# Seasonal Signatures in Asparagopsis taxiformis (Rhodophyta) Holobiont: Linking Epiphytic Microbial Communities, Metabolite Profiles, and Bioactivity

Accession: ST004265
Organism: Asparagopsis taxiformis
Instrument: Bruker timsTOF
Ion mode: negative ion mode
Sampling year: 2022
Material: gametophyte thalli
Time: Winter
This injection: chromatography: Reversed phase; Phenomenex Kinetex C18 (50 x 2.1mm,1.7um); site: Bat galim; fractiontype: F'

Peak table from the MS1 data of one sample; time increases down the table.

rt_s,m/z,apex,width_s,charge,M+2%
481,742.5623,3.3e3,12,-,-
481,734.5694,3.0e3,14,-,-
481,577.1033,2.5e3,9,-,-
481,674.4912,1.9e3,6,-,-
483,766.4260,4.6e3,8,-,-
483,416.7629,2.7e3,7,-,-
483,557.1984,2.6e3,8,-,-
484,742.9187,5.7e3,6,-,-
487,393.2647,2.3e3,9,-,-
488,638.6522,2.7e3,7,-,-
488,283.2642,2.4e3,6,-,-
488,636.6556,1.9e3,5,-,-
489,138.8753,1.4e3,36,-,-
490,611.0398,3.4e3,5,-,-
490,461.3637,3.2e3,7,-,-
491,297.2437,4.5e3,10,-,-
491,666.0597,4.3e3,5,-,-
492,451.2063,4.0e3,7,-,-
492,453.2050,3.8e3,8,-,-
492,511.2280,2.3e3,7,-,-
494,598.9962,4.6e3,6,-,-
494,431.3016,3.8e3,9,-,-
494,513.2267,2.4e3,8,-,-
495,768.5600,4.1e3,6,-,-
495,770.5573,4.0e3,6,-,-
495,646.6578,4.0e3,7,-,-
497,236.7557,5.0e3,7,-,-
497,640.6621,4.1e3,7,-,-
498,650.5304,4.1e3,7,-,-
498,654.5265,3.7e3,8,-,-
498,334.7263,1.4e3,11,-,-
502,672.9695,5.1e3,7,-,-
502,435.2752,4.9e3,7,-,-
502,443.1417,2.5e3,42,-,-
502,117.9287,1.8e3,112,-,-
502,126.9199,1.7e3,24,-,-
504,562.1888,3.6e3,8,-,-
504,221.1548,1.6e3,15,-,-
508,657.0181,4.7e3,7,-,-
509,627.0262,4.7e3,6,-,-
509,429.2471,1.7e3,53,-,-
511,764.9049,3.3e3,9,-,-
511,571.5119,2.9e3,6,-,-
511,770.8966,2.7e3,7,-,-
513,804.4774,5.5e3,6,-,-
514,343.2675,2.0e3,34,-,-
517,329.2124,4.7e3,5,-,-
520,631.5125,2.9e3,9,-,-
520,387.2749,2.6e3,9,-,-
521,329.2487,3.5e3,6,-,-
521,332.7283,1.3e3,9,-,-
522,365.2185,1.4e3,19,-,-
522,334.7257,1.3e3,20,-,-
524,332.8957,5.3e3,6,-,-
524,412.8216,5.2e3,5,-,-
524,414.8193,4.8e3,5,-,-
524,330.8976,2.7e3,6,-,-
527,659.0498,4.6e3,7,-,-
527,757.0885,4.2e3,5,-,-
527,398.3268,4.1e3,5,-,-
527,759.0845,3.8e3,5,-,-
527,334.3113,2.9e3,5,-,-
527,704.9974,2.7e3,8,-,-
529,437.2909,3.3e3,10,-,-
529,697.0685,2.8e3,5,-,-
529,702.9988,2.7e3,5,-,-
529,319.2279,1.9e3,7,-,-
531,413.2907,4.8e3,11,-,-
531,414.3225,3.5e3,7,-,-
531,368.3170,2.4e3,8,-,-
531,351.3273,1.5e3,11,-,-
531,141.0168,1.2e3,9,-,-
533,757.1054,4.9e3,6,-,-
536,467.2321,3.2e3,79,1,-
537,345.0727,5.4e3,8,-,-
537,711.4223,3.3e3,10,-,-
537,439.1724,2.6e3,7,-,-
537,117.9286,1.2e3,18,-,-
537,367.1627,1.2e3,17,-,-
539,621.4054,5.0e3,8,-,-
539,786.5021,4.4e3,8,-,-
539,788.5004,4.1e3,8,-,-
539,313.1920,3.0e3,7,-,-
539,495.3182,2.6e3,9,-,-
539,411.1698,2.3e3,28,-,-
541,896.5433,5.6e3,9,-,-
542,226.8351,5.7e3,11,-,-
542,230.8313,4.3e3,14,-,-
542,221.0677,1.3e3,28,-,-
544,244.8280,2.1e3,213,-,-
544,425.1856,1.3e3,17,-,-
546,682.3327,1.9e3,33,-,-
548,423.0271,2.5e3,50,-,-
549,495.3692,5.0e3,7,-,-
549,331.2645,4.4e3,9,-,-
551,349.2368,4.9e3,9,-,-
551,755.6401,4.6e3,9,1,-
551,587.4536,3.9e3,7,-,-
551,689.5224,3.9e3,9,-,-
551,922.5587,3.4e3,9,-,-
551,559.2136,1.7e3,7,-,-
551,536.2954,1.3e3,14,-,-
553,434.2464,5.1e3,7,-,-
553,476.2760,3.6e3,28,-,-
553,496.3665,3.3e3,9,-,-
553,468.2265,2.7e3,7,-,-
553,573.2294,2.0e3,7,-,-
554,124.9241,3.9e3,11,-,-
554,332.2964,1.7e3,16,-,-
554,456.2705,1.5e3,28,-,-
556,138.9402,2.2e3,13,-,-
556,405.0365,1.6e3,18,-,-
556,305.0037,1.4e3,16,-,-
558,496.2821,3.3e3,28,-,-
558,460.3467,3.1e3,7,-,-
558,345.0159,1.4e3,13,-,-
560,666.3025,5.3e3,25,1,-
560,637.5422,3.5e3,9,-,-
560,490.1921,2.4e3,57,-,-
560,678.2763,1.8e3,23,-,-
560,391.0209,1.7e3,21,-,-
560,491.1894,1.4e3,30,-,-
560,477.2794,1.3e3,14,-,-
562,713.4383,3.2e3,13,-,-
564,488.1937,2.4e3,54,-,-
565,410.2662,2.1e3,55,-,-
567,532.3654,3.8e3,7,-,-
567,493.3534,3.3e3,11,-,-
569,317.2489,3.2e3,11,-,-
571,613.5577,1.5e3,11,-,-
571,392.3124,1.2e3,14,-,-
572,282.2804,3.4e3,12,-,-
572,477.3584,1.7e3,14,-,-
574,488.2567,2.0e3,9,-,-
574,435.2972,1.4e3,44,-,-
576,323.2597,3.5e3,16,-,-
576,847.5212,3.4e3,7,-,-
576,715.4574,3.4e3,11,1,-
576,652.2863,3.0e3,11,-,-
576,638.2706,2.4e3,9,-,-
576,612.2722,1.9e3,7,-,-
578,625.5594,4.2e3,10,-,-
578,701.4420,1.6e3,7,-,-
578,747.4480,1.5e3,14,-,-
581,507.3691,4.1e3,8,-,-
581,328.2858,2.8e3,10,-,-
585,509.2614,5.7e3,118,-,-
585,523.3971,4.3e3,10,-,-
585,294.1791,1.2e3,31,-,-
586,477.3582,2.3e3,8,-,-
586,733.4322,1.4e3,22,-,-
588,369.3007,3.8e3,10,-,-
589,511.2603,1.5e3,52,-,-
591,479.3737,2.5e3,24,-,-
593,669.6219,3.1e3,9,-,-
593,510.2633,2.4e3,123,-,-
593,634.2873,2.1e3,90,-,-
593,715.4212,1.5e3,13,-,-
593,311.1175,1.4e3,14,-,-
595,488.2572,5.5e3,11,-,-
595,612.2720,4.2e3,11,-,-
595,441.2630,3.6e3,50,-,-
595,475.3223,2.9e3,26,-,-
595,537.3227,2.3e3,7,-,-
595,560.2792,2.0e3,9,-,-
595,648.2483,2.0e3,7,-,-
597,405.0368,5.9e3,15,-,-
597,409.4052,5.5e3,43,1,-
597,536.2945,3.8e3,15,-,-
597,305.0033,3.7e3,13,-,-
597,345.0161,3.6e3,15,-,-
597,731.4511,2.7e3,7,-,-
597,722.2272,1.8e3,11,-,-
597,720.2286,1.8e3,9,-,-
597,456.2693,1.8e3,11,-,-
597,880.4670,1.5e3,21,-,-
597,620.2971,1.4e3,7,-,-
597,720.3207,1.3e3,19,-,-
599,465.3079,2.6e3,92,-,-
599,649.3862,2.3e3,9,-,-
599,878.4703,1.8e3,56,-,-
599,656.2983,1.6e3,9,-,-
599,703.3015,1.6e3,16,-,-
602,411.2752,4.3e3,7,-,-
602,477.3589,2.7e3,12,-,-
602,491.3737,2.5e3,35,-,-
602,136.8919,1.6e3,59,-,-
602,442.2654,1.4e3,28,-,-
602,556.2693,1.3e3,36,-,-
604,639.5757,4.1e3,8,-,-
604,505.3900,4.1e3,8,-,-
604,381.3742,2.5e3,24,-,-
606,134.8947,4.1e3,92,-,-
607,626.2715,3.9e3,13,-,-
610,126.9223,5.4e3,13,-,-
610,633.2031,4.2e3,6,-,-
610,629.2051,4.0e3,6,-,-
610,621.1766,3.9e3,6,-,-
610,623.1736,2.6e3,6,-,-
612,503.3747,4.2e3,7,-,-
